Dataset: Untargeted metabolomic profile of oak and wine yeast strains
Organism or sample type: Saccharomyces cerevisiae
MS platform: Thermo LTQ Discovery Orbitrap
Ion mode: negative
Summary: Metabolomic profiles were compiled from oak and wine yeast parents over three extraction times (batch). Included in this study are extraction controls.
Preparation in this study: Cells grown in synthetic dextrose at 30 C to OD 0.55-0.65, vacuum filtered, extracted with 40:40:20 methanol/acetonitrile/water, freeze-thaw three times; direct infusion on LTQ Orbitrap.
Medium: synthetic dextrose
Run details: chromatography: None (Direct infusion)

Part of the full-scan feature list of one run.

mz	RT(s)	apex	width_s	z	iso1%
163.844	9	2.9e4	3	-	-
655.450	9	2.3e5	8	-	-
234.883	9	1.0e5	8	-	-
466.773	9	9.6e4	5	-	-
163.875	9	6.1e4	2	-	-
679.556	9	4.9e4	3	-	-
389.899	9	4.4e4	8	-	-
72.839	9	4.3e4	7	-	-
314.877	9	4.1e4	4	-	-
72.825	9	3.4e4	3	-	-
297.244	9	3.3e4	4	-	-
72.813	9	3.0e4	6	-	-
232.883	10	2.6e6	9	-	-
326.591	10	2.1e5	4	-	-
311.168	10	1.3e5	10	-	-
253.217	10	1.2e5	9	-	-
370.803	10	9.5e4	7	-	-
215.033	10	8.3e4	9	-	-
488.755	10	7.4e4	7	-	-
297.153	10	7.0e4	9	-	-
326.610	10	4.9e4	5	-	-
506.726	10	3.8e4	7	-	-
143.047	10	2.8e4	5	-	-
326.188	10	2.7e4	3	-	-
101.025	10	5.4e5	18	1	5
164.014	10	9.6e4	2	-	-
72.900	10	7.9e4	2	-	-
180.060	10	4.9e4	12	-	-
116.072	10	3.9e4	8	-	-
280.985	10	3.1e4	3	-	-
196.424	10	2.8e4	8	-	-
504.729	11	1.2e5	7	-	-
163.873	11	6.9e4	3	-	-
72.834	11	4.3e4	13	-	-
72.805	11	2.6e4	4	-	-
655.870	11	2.4e5	9	-	-
326.581	11	1.7e5	5	-	-
87.009	11	1.2e5	14	-	-
233.883	11	6.2e4	6	-	-
656.409	11	5.4e4	3	-	-
485.945	11	4.9e4	4	-	-
130.088	11	4.7e4	13	-	-
218.905	11	4.3e4	8	-	-
72.834	11	4.0e4	5	-	-
655.974	12	3.6e5	3	-	-
495.042	12	2.0e5	12	-	-
163.926	12	7.9e4	9	-	-
272.055	12	6.1e4	5	-	-
406.763	12	4.9e4	6	-	-
196.932	12	4.4e4	7	-	-
81.648	12	2.5e4	4	-	-
194.937	12	7.0e5	6	-	-
655.544	12	3.1e5	4	-	-
655.359	12	2.9e5	3	-	-
655.165	12	2.8e5	1	-	-
655.274	12	2.5e5	4	3	104
450.902	12	1.7e5	9	-	-
270.839	12	1.6e5	7	-	-
163.839	12	9.3e4	2	-	-
163.896	12	8.8e4	3	-	-
655.082	12	8.7e4	4	-	-
72.843	12	6.8e4	14	-	-
163.853	12	6.7e4	9	-	-
163.801	12	6.6e4	6	-	-
72.820	12	5.7e4	7	-	-
72.818	12	5.6e4	7	-	-
72.830	12	4.6e4	9	-	-
96.970	12	5.7e5	9	-	-
78.959	12	1.5e5	13	-	-
206.937	12	1.1e5	11	-	-
72.850	12	9.7e4	7	-	-
163.890	12	9.6e4	2	-	-
404.044	12	5.2e4	10	-	-
434.928	12	5.1e4	11	-	-
281.969	12	2.6e4	4	-	-
277.023	13	6.2e5	6	1	7
655.705	13	3.6e5	3	-	-
134.916	13	2.1e5	12	-	-
163.910	13	9.9e4	5	-	-
72.837	13	6.5e4	9	-	-
163.906	13	6.2e4	7	-	-
163.832	13	5.4e4	10	-	-
72.825	13	5.0e4	7	-	-
321.199	13	3.8e4	2	-	-
114.028	13	3.3e4	6	-	-
272.089	13	3.0e4	4	-	-
655.525	13	3.6e5	6	-	-
232.893	13	3.2e5	8	-	-
314.979	13	2.4e5	11	-	-
655.418	13	2.4e5	5	-	-
655.223	13	1.8e5	4	-	-
224.948	13	1.3e5	12	-	-
254.958	13	9.9e4	11	-	-
174.089	13	9.5e4	5	-	-
163.879	13	7.6e4	7	-	-
72.845	13	6.4e4	8	-	-
785.888	13	4.9e4	14	-	-
149.046	13	4.0e4	9	-	-
163.811	13	3.7e4	8	-	-
254.865	13	3.7e4	3	-	-
330.870	13	3.5e4	7	-	-
326.108	13	3.4e4	3	-	-
72.808	13	2.8e4	4	-	-
179.056	14	7.3e5	15	-	-
277.033	14	4.9e5	6	-	-
146.046	14	2.9e5	13	-	-
71.014	14	2.6e5	14	-	-
163.961	14	1.1e5	13	-	-
326.552	14	8.1e4	4	-	-
132.030	14	7.0e4	6	-	-
216.919	14	6.0e4	5	-	-
236.057	14	2.9e4	4	-	-
655.956	14	4.3e5	4	-	-
655.736	14	4.3e5	7	-	-
145.062	14	2.1e5	15	-	-
326.571	14	2.0e5	6	-	-
168.991	14	8.8e4	9	-	-
163.929	14	7.9e4	7	-	-
72.857	14	7.4e4	12	-	-
131.035	14	6.5e4	16	-	-
244.893	14	4.7e4	9	-	-
319.925	14	4.0e4	5	-	-
677.496	14	4.0e4	4	-	-
115.077	14	3.2e4	6	-	-
72.831	15	6.8e4	12	-	-
360.123	15	5.0e4	4	-	-
532.997	15	4.3e4	5	-	-
293.179	15	4.3e4	13	-	-
376.945	15	3.3e4	4	-	-
656.098	15	3.1e5	7	-	-
397.075	15	8.6e4	5	-	-
163.992	15	7.5e4	4	-	-
195.702	15	5.6e4	10	-	-
270.849	15	4.9e4	11	-	-
308.795	15	4.4e4	6	-	-
699.770	15	4.3e4	5	-	-
337.054	15	3.8e4	4	-	-
97.030	15	3.1e4	6	-	-
655.927	16	2.9e5	3	-	-
656.146	16	1.9e5	5	-	-
173.105	16	7.7e4	9	-	-
325.125	16	7.2e4	6	-	-
163.984	16	6.6e4	6	-	-
164.062	16	5.6e4	3	-	-
72.909	16	4.4e4	8	-	-
184.002	16	4.3e4	8	-	-
72.913	16	3.6e4	3	-	-
359.119	16	3.5e5	7	-	-
655.980	16	2.9e5	4	-	-
156.991	16	1.0e5	10	-	-
194.947	16	1.0e5	10	-	-
314.989	16	9.7e4	5	-	-
131.083	16	9.5e4	14	-	-
656.337	16	9.5e4	6	-	-
217.012	16	9.4e4	10	-	-
164.035	16	8.9e4	4	-	-
164.043	16	8.1e4	3	-	-
72.895	16	6.5e4	11	-	-
72.905	16	5.6e4	9	-	-
254.968	16	5.3e4	6	-	-
164.027	16	5.3e4	4	-	-
72.917	16	5.2e4	4	-	-
72.921	16	4.4e4	2	-	-
485.951	16	4.4e4	3	-	-
115.040	16	3.6e4	4	-	-
118.942	16	2.6e4	4	-	-
344.033	16	2.5e4	5	-	-
655.496	17	2.5e5	6	3	177
655.402	17	1.8e5	4	-	-
655.430	17	1.8e5	3	-	-
326.586	17	9.7e4	4	-	-
163.933	17	9.0e4	9	-	-
72.865	17	8.5e4	9	-	-
163.882	17	5.9e4	3	-	-
321.192	17	3.2e4	4	-	-
656.188	17	1.5e5	6	-	-
655.381	17	1.2e5	3	-	-
163.938	17	9.1e4	6	-	-
72.870	17	8.0e4	7	-	-
164.031	17	7.1e4	2	-	-
190.882	17	4.3e4	9	-	-
367.105	18	3.6e5	8	1	17
656.114	18	3.2e5	4	-	-
366.109	18	8.6e4	10	-	-
158.970	18	8.3e4	7	-	-
164.013	18	8.3e4	7	-	-
164.020	18	6.5e4	13	-	-
232.902	18	5.1e4	7	-	-
656.034	18	2.5e5	6	-	-
352.935	18	7.6e4	7	-	-
163.912	18	6.7e4	3	-	-
163.897	18	6.6e4	3	-	-
655.455	19	9.3e4	3	-	-
72.897	19	6.1e4	7	-	-
72.846	19	5.5e4	23	-	-
655.628	19	5.5e5	4	-	-
163.925	19	9.2e4	8	-	-
163.886	19	6.4e4	11	-	-
163.878	19	6.4e4	3	-	-
163.859	19	4.9e4	18	-	-
72.827	19	2.7e4	4	-	-
655.556	20	2.8e5	3	-	-
72.850	20	7.4e4	10	-	-
679.544	20	6.1e4	9	-	-
104.044	20	2.6e4	9	-	-
196.926	20	2.5e4	3	-	-
655.903	20	3.8e5	9	-	-
164.009	20	1.1e5	9	-	-
164.003	20	8.0e4	8	-	-
72.891	20	7.1e4	6	-	-
116.960	20	7.1e4	6	-	-
115.077	20	3.7e4	6	-	-
261.002	20	3.6e4	8	-	-
81.643	20	2.2e4	8	-	-
163.969	21	7.8e4	3	-	-
163.980	21	7.3e4	4	-	-
73.030	21	4.8e4	12	-	-
163.875	21	4.5e4	3	-	-
655.878	21	4.5e5	4	-	-
656.202	21	1.5e5	6	-	-
57.035	21	1.3e5	20	-	-
164.006	21	7.9e4	6	-	-
336.817	21	6.9e4	8	-	-
72.879	21	6.1e4	15	-	-
196.962	21	6.1e4	9	-	-
785.893	21	5.0e4	15	-	-
656.561	21	4.9e4	2	-	-
164.061	21	4.4e4	3	-	-
72.913	21	4.4e4	4	-	-
72.917	21	4.3e4	2	-	-
307.084	21	3.7e4	5	-	-
72.923	21	2.8e4	4	-	-
164.071	21	2.7e4	6	-	-
656.074	22	3.7e5	3	-	-
656.169	22	2.0e5	6	-	-
236.861	22	2.0e5	11	-	-
326.572	22	1.8e5	3	-	-
656.262	22	1.7e5	4	-	-
157.064	22	1.5e5	14	-	-
159.007	22	1.3e5	14	-	-
198.905	22	1.3e5	10	-	-
163.993	22	1.1e5	2	-	-
115.017	22	1.0e5	14	-	-
160.949	22	6.2e4	9	-	-
272.828	22	5.0e4	10	-	-
272.837	22	5.0e4	10	-	-
211.060	22	4.6e4	11	-	-
263.150	22	4.1e4	7	-	-
232.929	22	3.9e4	8	-	-
72.934	22	2.7e4	4	-	-
196.426	22	2.6e4	7	-	-
656.125	22	3.7e5	3	-	-
326.592	22	1.2e5	6	-	-
164.016	22	9.3e4	2	-	-
164.051	22	7.7e4	4	-	-
164.047	22	7.0e4	3	-	-
72.901	22	6.7e4	12	-	-
238.859	22	5.8e4	9	-	-
72.920	22	3.6e4	2	-	-
395.248	22	3.2e4	3	-	-
655.292	23	9.5e4	2	-	-
182.931	23	3.8e4	5	-	-
655.476	23	3.8e5	2	1	13
655.417	23	2.6e5	5	-	-
655.237	23	2.0e5	6	-	-
655.143	23	1.2e5	5	-	-
163.915	23	7.3e4	4	-	-
72.834	23	5.8e4	8	-	-
654.888	23	5.0e4	2	-	-
357.018	23	3.4e4	7	-	-
72.806	23	3.2e4	3	-	-
655.527	24	2.6e5	6	2	109
326.584	24	2.0e5	6	-	-
163.900	24	1.0e5	4	-	-
163.891	24	9.7e4	4	-	-
72.838	24	5.8e4	6	-	-
72.853	24	5.6e4	3	-	-
485.940	24	4.3e4	4	-	-
72.831	24	3.4e4	7	-	-
655.676	24	4.0e5	3	-	-
419.515	24	3.0e4	2	-	-
72.797	24	2.7e4	3	-	-
280.932	25	3.2e4	5	-	-
195.711	25	5.0e4	4	-	-
163.853	25	4.1e4	4	-	-
163.790	25	2.2e4	2	-	-
655.369	26	4.2e5	2	-	-
655.514	26	2.5e5	3	-	-
163.868	26	8.1e4	2	-	-
163.882	26	7.5e4	5	-	-
163.862	26	7.5e4	1	-	-
163.873	26	6.1e4	3	-	-
72.825	26	5.9e4	3	-	-
72.804	26	5.0e4	2	-	-
72.815	26	4.8e4	3	-	-
72.806	26	4.6e4	2	-	-
163.845	26	4.3e4	4	-	-
72.809	26	3.8e4	4	-	-
72.827	26	3.6e4	3	-	-
163.815	26	2.7e4	4	-	-
655.688	26	2.8e5	8	-	-
655.788	26	2.6e5	3	-	-
220.887	26	1.1e5	11	-	-
337.205	26	2.6e4	3	-	-
131.035	26	2.2e4	4	-	-
163.965	27	1.1e5	5	-	-
72.875	27	6.3e4	13	-	-
154.916	27	5.5e4	12	-	-
97.030	27	3.1e4	2	-	-
679.599	27	4.6e4	2	-	-
485.942	27	4.5e4	3	-	-
293.180	27	4.1e4	9	-	-
91.040	27	2.6e4	2	-	-
163.970	27	7.0e4	6	-	-
72.893	27	5.9e4	3	-	-
72.884	27	5.2e4	27	-	-
72.907	27	4.5e4	4	-	-
164.053	27	4.4e4	5	-	-
190.882	27	3.4e4	3	-	-
656.190	28	2.7e5	4	-	-
655.548	28	1.4e5	4	-	-
164.044	28	6.9e4	3	-	-
656.462	28	6.7e4	5	-	-
164.048	28	5.0e4	5	-	-
157.124	28	4.7e4	20	-	-
72.910	28	4.5e4	5	-	-
308.198	28	2.8e4	3	-	-
163.953	28	8.2e4	10	-	-
72.896	28	5.4e4	5	-	-
73.030	28	5.0e4	11	-	-
655.835	29	3.4e5	6	3	63
164.016	29	7.3e4	4	-	-
59.050	29	2.5e5	24	-	-
164.022	29	8.2e4	5	-	-
164.062	29	8.2e4	4	-	-
164.002	29	7.5e4	4	-	-
72.897	29	6.9e4	5	-	-
72.923	29	6.7e4	5	-	-
164.080	29	6.2e4	4	-	-
164.027	29	6.1e4	7	-	-
72.903	29	5.7e4	5	-	-
164.075	29	5.6e4	6	-	-
72.890	29	4.4e4	10	-	-
72.916	29	4.1e4	3	-	-
72.926	29	3.2e4	2	-	-
94.981	29	2.9e4	3	-	-
198.986	29	2.8e4	5	-	-
656.032	30	2.7e5	3	-	-
656.371	30	1.6e5	3	-	-
163.987	30	1.0e5	5	-	-
72.886	30	8.2e4	8	-	-
656.443	30	6.4e4	3	-	-
164.057	30	5.6e4	4	-	-
72.905	30	5.2e4	4	-	-
72.898	30	4.7e4	4	-	-
655.922	30	3.5e5	3	-	-
656.083	30	1.4e5	2	-	-
72.902	30	3.1e4	5	-	-
656.214	31	1.2e5	3	-	-
655.454	31	4.7e5	4	-	-
163.873	31	7.9e4	2	-	-
72.833	31	5.3e4	6	-	-
72.828	31	5.1e4	3	-	-
72.819	31	4.9e4	8	-	-
72.809	31	4.5e4	2	-	-
655.698	32	2.5e5	4	-	-
655.531	32	2.3e5	5	-	-
655.511	32	3.0e5	6	-	-
655.260	32	2.1e5	3	3	152
654.976	32	1.4e5	3	3	175
655.154	32	1.3e5	3	-	-
163.835	32	4.7e4	5	-	-
655.470	33	2.5e5	6	-	-
655.401	33	2.2e5	3	-	-
655.132	33	1.2e5	4	-	-
163.881	33	5.3e4	4	-	-
72.851	33	4.7e4	15	-	-
655.659	33	3.8e5	3	-	-
655.372	33	1.8e5	14	-	-
655.203	33	1.3e5	6	-	-
163.915	33	1.1e5	6	-	-
163.908	33	9.0e4	11	-	-
72.857	33	6.6e4	14	-	-
91.040	33	3.5e4	9	-	-
337.205	33	3.5e4	7	-	-
263.150	33	2.5e4	2	-	-
163.976	34	1.2e5	6	-	-
163.961	34	1.0e5	6	-	-
655.898	35	3.3e5	4	-	-
326.597	35	1.6e5	1	-	-
163.948	35	8.6e4	9	-	-
699.757	35	4.4e4	13	-	-
655.681	35	3.7e5	4	3	62
163.877	36	1.2e5	4	-	-
485.950	36	4.9e4	8	-	-
72.835	36	4.6e4	5	-	-
357.021	36	3.4e4	6	-	-
655.496	36	2.3e5	4	-	-
655.990	36	2.2e5	3	-	-
326.551	37	2.0e5	2	-	-
